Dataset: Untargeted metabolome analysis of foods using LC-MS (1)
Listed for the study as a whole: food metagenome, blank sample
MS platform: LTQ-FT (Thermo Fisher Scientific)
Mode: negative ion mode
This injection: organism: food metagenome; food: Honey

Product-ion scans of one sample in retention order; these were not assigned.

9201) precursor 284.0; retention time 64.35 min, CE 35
151.0|28
169.0|64
185.0|33
199.0|26
213.1|50
229.1|63
239.1|30
243.0|50
255.1|77
256.1|100
257.2|70
265.2|31
267.1|34
284.1|38

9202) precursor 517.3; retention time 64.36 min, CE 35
437.3|3
455.3|7
473.5|100
499.5|7

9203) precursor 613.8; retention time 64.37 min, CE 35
292.1|12
328.0|31
414.4|12
471.3|11
478.2|16
567.2|40
569.4|21
570.3|10
583.2|13
586.5|10
590.1|50
595.2|100
596.0|68
597.7|42

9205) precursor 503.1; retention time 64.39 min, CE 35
161.0|56
179.0|50
221.0|20
323.1|100
341.3|82
394.9|18
421.4|20
435.4|23
441.4|48
457.5|30
459.2|37
473.3|19
485.1|89
486.4|29

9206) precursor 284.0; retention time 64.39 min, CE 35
151.0|21
169.1|21
173.0|22
185.0|20
213.1|31
229.0|31
239.1|32
243.0|31
255.0|70
256.1|100
257.1|26
265.2|21
267.2|29
284.0|36

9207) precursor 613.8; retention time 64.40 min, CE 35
271.2|52
325.6|61
350.2|44
392.4|59
432.4|77
451.3|50
510.0|55
532.3|81
545.2|50
567.0|100
569.4|44
577.3|45
585.0|63
595.4|85

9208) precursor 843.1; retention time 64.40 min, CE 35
513.2|82
635.7|38
645.5|43
689.3|24
753.0|65
754.1|45
759.1|74
778.6|31
781.5|52
800.2|30
807.6|19
823.9|22
825.1|78
825.9|100

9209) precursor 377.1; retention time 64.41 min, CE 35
125.2|9
161.0|100
178.8|84
215.1|9
221.1|9
250.3|10
262.1|10
263.0|14
312.0|9
331.2|32
332.9|20
341.2|29
358.4|55
359.7|27

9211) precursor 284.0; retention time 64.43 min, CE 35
151.0|18
169.1|23
185.1|21
199.1|25
213.2|19
229.2|44
239.2|31
240.0|25
241.0|23
255.0|37
256.1|100
257.1|34
267.0|24
284.1|38

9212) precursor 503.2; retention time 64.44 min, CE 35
161.0|44
178.9|81
221.1|41
323.1|100
341.2|55
421.7|18
439.1|18
441.6|20
457.1|19
459.3|28
472.7|50
474.4|32
485.3|63
486.4|21

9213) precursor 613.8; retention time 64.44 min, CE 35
331.9|52
451.4|33
462.2|34
470.5|56
486.1|42
516.2|38
527.8|47
537.6|85
560.0|48
568.3|100
583.3|32
591.7|60
595.0|39
596.6|54

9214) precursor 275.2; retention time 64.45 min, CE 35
257.2|100
259.3|4

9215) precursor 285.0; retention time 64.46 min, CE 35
125.0|57
143.0|21
161.1|34
167.1|13
178.9|22
209.2|10
221.4|10
225.2|26
227.3|17
242.4|13
243.2|28
251.3|19
257.1|12
269.2|100

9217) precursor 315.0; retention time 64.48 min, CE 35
271.1|9
272.2|3
297.2|14
298.2|6
300.1|100
301.1|66
302.2|4

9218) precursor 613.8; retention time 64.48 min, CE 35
421.4|28
474.6|50
522.0|100
536.4|44
541.6|52
545.2|70
546.1|28
552.5|34
565.2|27
566.9|28
570.3|35
578.3|42
595.3|29
596.2|83

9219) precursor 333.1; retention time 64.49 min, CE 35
113.7|3
227.1|5
255.1|6
261.3|3
271.1|12
283.3|3
286.5|26
287.1|61
289.2|12
297.3|11
305.1|3
314.3|25
315.3|100
317.6|6

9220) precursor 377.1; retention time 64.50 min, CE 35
160.9|64
178.9|100
203.3|13
233.1|12
261.0|14
262.6|20
287.1|22
331.2|21
332.6|17
333.2|23
341.1|82
343.5|19
358.5|16
359.4|18

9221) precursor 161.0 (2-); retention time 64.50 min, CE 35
58.8|15
70.9|11
72.8|13
82.9|19
85.0|5
88.9|30
97.0|10
99.0|7
101.0|69
113.0|100
116.9|6
131.0|43
132.7|12
143.0|34

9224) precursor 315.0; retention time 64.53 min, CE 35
271.1|5
297.3|5
300.0|100
301.1|4

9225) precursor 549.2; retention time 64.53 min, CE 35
231.0|2
369.3|4
404.1|3
429.3|3
437.1|3
486.5|3
503.3|100
505.5|3
531.3|7

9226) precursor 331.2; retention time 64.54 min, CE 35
217.1|2
235.0|7
251.2|3
255.3|13
265.3|7
269.2|6
271.3|2
273.3|5
285.3|17
287.2|4
295.3|11
303.2|4
313.2|100
316.0|7

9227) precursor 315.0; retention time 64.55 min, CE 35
271.3|7
272.2|2
297.2|7
298.3|4
300.1|100
301.1|51

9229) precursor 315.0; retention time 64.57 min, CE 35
271.1|4
297.1|5
300.1|100
301.1|3

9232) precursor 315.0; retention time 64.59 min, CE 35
271.1|8
272.2|2
297.1|8
298.3|4
300.1|100
301.0|52
302.2|2

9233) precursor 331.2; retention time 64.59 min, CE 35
195.1|3
234.9|7
251.3|4
255.2|18
265.3|8
269.3|3
283.3|3
285.2|17
287.1|4
295.3|13
297.2|3
303.2|8
313.2|100
316.0|6

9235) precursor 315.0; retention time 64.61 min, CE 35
271.1|4
297.1|5
300.1|100
301.2|4

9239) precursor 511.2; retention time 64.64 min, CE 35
161.0|9
331.2|100
349.4|31
381.4|10
418.4|9
421.3|9
436.8|13
441.3|13
449.4|15
451.4|31
464.9|21
465.5|8
467.4|15
492.9|30

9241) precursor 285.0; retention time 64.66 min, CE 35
151.0|31
185.1|10
197.1|10
213.1|12
215.0|7
223.1|94
229.0|6
239.1|7
240.2|8
241.1|64
257.1|22
267.1|100
269.3|17
285.2|19

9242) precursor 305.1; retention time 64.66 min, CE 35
101.0|12
112.9|12
124.9|20
127.0|12
142.9|57
179.0|13
185.0|17
215.1|31
231.0|13
233.0|10
261.2|14
275.1|19
286.3|100
287.2|54

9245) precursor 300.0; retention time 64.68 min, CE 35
151.0|13
227.1|10
228.1|5
237.3|4
243.0|8
255.1|18
256.0|12
271.1|14
272.1|20
281.2|17
282.2|7
283.2|7
284.1|100
285.1|52

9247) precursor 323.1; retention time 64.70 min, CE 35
100.9|14
112.9|23
124.9|7
130.9|8
142.9|22
161.0|100
179.0|18
203.0|14
221.0|18
233.0|73
235.0|10
275.1|7
277.0|5
305.2|45

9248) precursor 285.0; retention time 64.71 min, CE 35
135.1|9
150.9|20
185.0|7
197.1|14
213.1|17
223.1|100
229.1|8
239.1|9
240.3|7
241.1|55
243.1|9
257.0|26
267.2|76
285.2|14

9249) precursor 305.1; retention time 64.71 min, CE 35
113.0|20
125.0|21
143.0|56
158.9|15
161.0|24
178.9|14
185.0|15
197.1|14
215.0|38
261.2|23
268.9|14
275.2|18
286.2|100
287.2|91

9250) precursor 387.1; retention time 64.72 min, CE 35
290.9|2
299.2|3
309.4|3
323.0|4
325.6|3
326.9|3
341.2|100
343.1|20
351.4|11
355.1|2
359.1|4
369.0|27
369.7|4
371.3|4

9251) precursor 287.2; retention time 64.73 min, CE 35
125.0|10
141.1|5
143.0|4
161.0|4
178.9|4
183.1|4
223.2|4
239.2|9
241.3|23
243.2|6
251.3|7
265.3|6
267.3|12
269.3|100

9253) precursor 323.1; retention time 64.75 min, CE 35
100.8|19
112.9|29
119.0|5
130.8|6
142.9|32
160.9|100
179.0|12
203.0|19
221.1|21
233.0|78
235.1|12
275.0|5
277.1|7
305.2|54

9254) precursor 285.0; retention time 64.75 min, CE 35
135.0|7
151.0|17
169.1|7
185.1|7
191.1|9
213.1|12
223.1|100
229.1|7
241.2|54
243.0|7
257.2|11
267.1|76
269.3|8
285.1|17

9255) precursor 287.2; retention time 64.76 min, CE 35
125.0|7
141.1|3
142.9|6
160.9|3
221.2|3
223.2|3
225.2|4
239.2|10
241.2|25
243.2|3
251.4|3
265.4|4
267.2|12
269.2|100

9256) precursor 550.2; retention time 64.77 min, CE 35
300.0|7
335.1|8
355.2|6
370.1|10
421.7|13
430.1|8
469.3|13
487.1|12
504.2|100
505.6|14
506.5|18
507.3|8
514.5|11
532.3|16

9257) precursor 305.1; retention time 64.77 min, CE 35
100.9|21
113.0|41
125.0|23
143.0|75
161.1|25
178.9|24
185.1|15
214.9|33
245.0|22
261.2|35
275.0|17
277.1|20
286.4|90
287.3|100

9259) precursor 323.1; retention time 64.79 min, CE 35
100.9|20
112.9|26
119.0|6
125.0|6
143.0|25
160.9|100
179.0|14
203.1|12
221.1|20
233.1|78
235.2|12
275.1|8
277.2|8
305.1|39

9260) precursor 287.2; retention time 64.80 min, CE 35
125.0|4
141.1|7
143.1|3
155.1|3
211.3|3
223.4|4
225.2|2
239.2|6
241.3|21
243.0|5
251.2|4
265.2|4
267.3|10
269.3|100

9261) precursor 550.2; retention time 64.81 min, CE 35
220.0|19
444.7|12
469.2|40
487.1|14
490.5|10
491.3|8
499.1|9
502.2|7
503.2|24
504.4|100
506.8|31
522.4|6
532.7|13
533.4|10

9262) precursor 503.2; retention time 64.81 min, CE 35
161.0|36
179.0|38
221.1|21
263.1|15
315.3|13
323.1|100
340.6|16
400.0|18
445.4|12
457.2|27
459.3|36
467.1|14
472.5|41
485.2|40

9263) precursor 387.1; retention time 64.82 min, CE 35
273.0|3
299.3|5
303.2|3
322.8|4
325.2|5
341.1|100
342.9|22
349.3|3
350.7|3
351.4|6
359.2|3
367.7|5
368.5|16
369.3|36

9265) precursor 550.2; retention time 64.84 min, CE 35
322.1|10
370.1|13
394.1|14
420.3|6
435.6|5
442.5|9
460.4|12
469.2|16
472.3|9
504.2|100
506.6|14
514.3|6
532.4|29
541.2|8

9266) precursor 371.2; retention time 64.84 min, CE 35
265.1|2
283.3|7
287.3|2
299.4|7
309.3|100
323.2|2
325.2|28
327.3|45
353.2|18

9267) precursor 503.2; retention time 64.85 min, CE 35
161.2|17
179.0|47
221.1|15
323.2|100
383.1|18
441.4|25
443.2|33
456.4|31
457.2|31
459.3|48
467.3|14
472.4|64
473.3|16
485.1|59

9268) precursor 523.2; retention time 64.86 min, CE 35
411.2|5
469.3|100
487.1|6

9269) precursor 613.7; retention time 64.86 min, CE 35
216.9|21
478.4|25
508.5|24
509.3|66
517.1|59
533.5|18
566.6|21
567.5|66
568.3|100
569.8|49
577.1|19
578.6|52
595.3|47
596.4|55

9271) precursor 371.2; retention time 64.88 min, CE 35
265.2|2
283.4|8
299.2|4
309.3|100
325.2|17
327.2|41
353.3|16

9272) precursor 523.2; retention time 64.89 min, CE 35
411.1|3
469.3|100
479.3|3
487.1|4

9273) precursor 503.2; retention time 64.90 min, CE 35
161.0|25
220.9|22
262.8|16
323.1|90
341.2|39
357.6|22
367.3|32
406.7|17
413.3|28
456.9|40
459.3|48
467.2|23
472.6|100
485.3|31

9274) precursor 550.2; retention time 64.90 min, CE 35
209.1|25
402.4|35
405.2|32
431.4|30
471.4|24
489.4|23
491.3|34
505.3|100
507.2|57
513.7|34
515.5|94
532.7|33
534.0|42
537.2|35

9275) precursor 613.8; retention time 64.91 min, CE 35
343.5|50
435.2|32
443.1|44
447.4|35
459.2|38
517.3|51
544.9|62
546.2|68
555.4|100
567.2|83
568.3|43
588.0|35
595.4|48
596.6|37

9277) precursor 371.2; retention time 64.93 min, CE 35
283.3|8
299.3|8
309.3|100
323.2|2
325.2|18
327.3|45
353.3|11

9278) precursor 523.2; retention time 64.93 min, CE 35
411.2|4
435.3|2
469.3|100
477.3|4
487.1|6

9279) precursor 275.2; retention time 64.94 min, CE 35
257.2|100
259.3|3

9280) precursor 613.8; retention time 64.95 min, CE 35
283.1|77
289.2|57
326.9|40
493.4|50
496.1|32
497.4|28
524.2|25
540.9|53
568.2|72
569.4|61
586.1|82
594.9|100
596.0|58
598.5|56

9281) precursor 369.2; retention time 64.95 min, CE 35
307.2|4
323.1|100
325.3|4

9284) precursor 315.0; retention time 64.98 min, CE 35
297.2|2
300.1|100
301.2|4

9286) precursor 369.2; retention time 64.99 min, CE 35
307.3|4
323.1|100
325.2|3

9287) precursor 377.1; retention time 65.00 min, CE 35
161.0|94
179.0|100
215.0|22
223.3|14
250.7|31
256.7|19
262.9|17
305.0|13
331.4|35
333.2|50
340.7|30
341.4|81
358.4|48
359.3|21

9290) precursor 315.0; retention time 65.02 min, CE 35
300.1|100
301.1|5

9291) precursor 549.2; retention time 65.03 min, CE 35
301.3|3
383.6|4
385.2|3
423.2|4
437.1|2
453.0|3
461.1|7
469.3|6
472.8|3
487.7|4
503.3|100
505.5|4
531.4|4

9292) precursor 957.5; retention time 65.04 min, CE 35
358.5|48
657.1|50
683.2|73
789.6|72
800.7|100
878.6|24
921.9|35
939.0|79

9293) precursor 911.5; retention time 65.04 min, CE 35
435.2|27
437.6|21
457.4|19
525.6|12
597.4|34
615.5|41
703.6|20
747.8|28
765.4|16
814.0|13
821.8|13
859.3|10
866.6|11
893.6|100

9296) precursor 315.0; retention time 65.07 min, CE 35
300.1|100
301.0|5

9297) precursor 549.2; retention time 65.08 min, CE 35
291.0|2
369.5|3
503.2|100
505.2|3
531.5|6

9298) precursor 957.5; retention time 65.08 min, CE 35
680.2|93
851.9|61
890.2|90
913.3|100
939.8|55

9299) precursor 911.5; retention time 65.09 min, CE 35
435.2|15
457.4|51
525.7|46
553.7|18
571.4|37
597.5|12
615.6|29
711.3|23
765.4|16
842.2|37
849.4|10
865.4|11
868.1|10
893.5|100

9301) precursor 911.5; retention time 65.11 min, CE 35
322.9|8
457.5|39
571.3|35
597.4|14
615.6|32
663.4|7
703.8|8
747.8|16
765.6|11
849.7|10
856.1|9
867.6|10
893.1|66
893.7|100

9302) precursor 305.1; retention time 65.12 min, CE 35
101.0|13
125.0|20
127.0|10
143.0|73
161.0|25
179.1|17
215.1|17
233.2|11
261.1|34
275.1|21
277.2|11
286.3|64
287.2|100
290.1|9

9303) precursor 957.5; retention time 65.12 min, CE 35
555.2|34
645.5|13
685.3|58
807.2|100
863.4|15
885.1|18
937.9|22
939.0|58

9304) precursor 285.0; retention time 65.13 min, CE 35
151.0|26
171.0|9
185.2|13
213.1|8
223.2|18
225.1|10
229.1|9
239.2|14
241.1|41
243.1|21
257.1|30
267.1|100
269.4|13
285.2|19

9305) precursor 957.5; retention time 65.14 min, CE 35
711.5|24
820.9|51
828.8|100
837.7|42
848.2|14
889.1|33
912.4|23
938.7|51
940.4|51

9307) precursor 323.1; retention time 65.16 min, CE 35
101.0|22
113.0|29
143.0|28
161.0|100
179.0|12
203.0|16
221.1|15
233.1|81
235.2|9
263.1|7
275.1|7
277.2|10
293.2|9
305.1|42

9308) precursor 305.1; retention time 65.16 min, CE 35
113.0|18
124.9|29
143.0|74
161.1|24
162.9|11
197.0|13
215.1|21
227.1|13
245.2|12
261.1|22
269.2|21
275.1|28
286.3|96
287.2|100

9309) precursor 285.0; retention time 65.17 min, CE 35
151.0|24
173.0|7
213.2|9
223.2|15
227.2|7
229.0|7
239.3|8
241.1|42
243.0|14
255.2|9
257.1|18
267.1|100
269.2|10
285.2|20

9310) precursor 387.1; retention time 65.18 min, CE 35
161.0|4
179.0|4
201.1|11
273.3|3
307.5|4
322.8|5
325.4|8
333.5|6
341.1|100
342.6|6
351.3|5
368.6|9
369.2|24
371.3|3

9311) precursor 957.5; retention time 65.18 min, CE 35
525.4|26
705.4|19
714.1|100
824.9|25
838.4|27
842.0|84
855.3|19
868.0|19
876.5|44
891.4|10
896.6|31
911.3|8
912.3|41
939.8|14

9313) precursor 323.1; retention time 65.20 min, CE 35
101.0|24
113.0|36
118.9|7
142.9|26
161.0|100
178.9|21
203.1|11
215.0|7
221.0|20
233.0|65
235.1|8
275.1|8
277.2|6
305.1|55

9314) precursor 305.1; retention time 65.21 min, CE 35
100.9|14
113.1|14
125.1|18
143.0|48
155.0|11
161.1|35
196.9|24
215.2|20
245.1|16
261.1|20
275.0|16
277.0|12
286.3|100
287.3|69

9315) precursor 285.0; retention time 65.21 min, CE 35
151.0|30
169.0|8
187.2|8
213.0|15
223.1|25
225.1|8
239.1|11
241.3|44
243.2|12
256.1|10
257.1|28
267.2|100
269.1|12
285.0|22

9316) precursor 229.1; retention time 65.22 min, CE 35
167.2|33
211.2|100

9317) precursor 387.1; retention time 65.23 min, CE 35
139.0|4
178.9|3
201.1|4
262.8|3
315.4|3
327.1|3
329.3|3
341.1|100
343.4|6
351.3|7
359.2|3
368.6|20
369.3|27
370.3|3

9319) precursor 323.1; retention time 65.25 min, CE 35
101.0|23
112.9|47
130.9|10
142.9|39
161.0|100
178.9|21
203.1|19
214.9|7
221.1|23
233.0|96
235.1|12
275.1|12
277.1|12
305.1|71

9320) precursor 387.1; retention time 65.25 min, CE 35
179.1|3
201.3|6
267.0|3
299.4|3
307.4|5
322.9|11
325.2|11
341.1|100
343.2|7
344.1|3
346.1|3
351.4|4
368.5|13
369.4|51

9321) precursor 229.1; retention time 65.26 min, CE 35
167.1|33
211.1|100

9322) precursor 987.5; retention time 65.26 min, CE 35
483.5|29
553.3|58
569.4|16
826.8|60
925.2|44
943.8|53
957.4|75
969.1|100

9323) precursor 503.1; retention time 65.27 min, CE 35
143.0|20
179.1|20
221.0|18
323.2|100
341.2|18
375.0|14
439.2|16
441.3|15
457.1|45
459.7|28
472.5|47
482.9|23
484.4|15
485.2|30
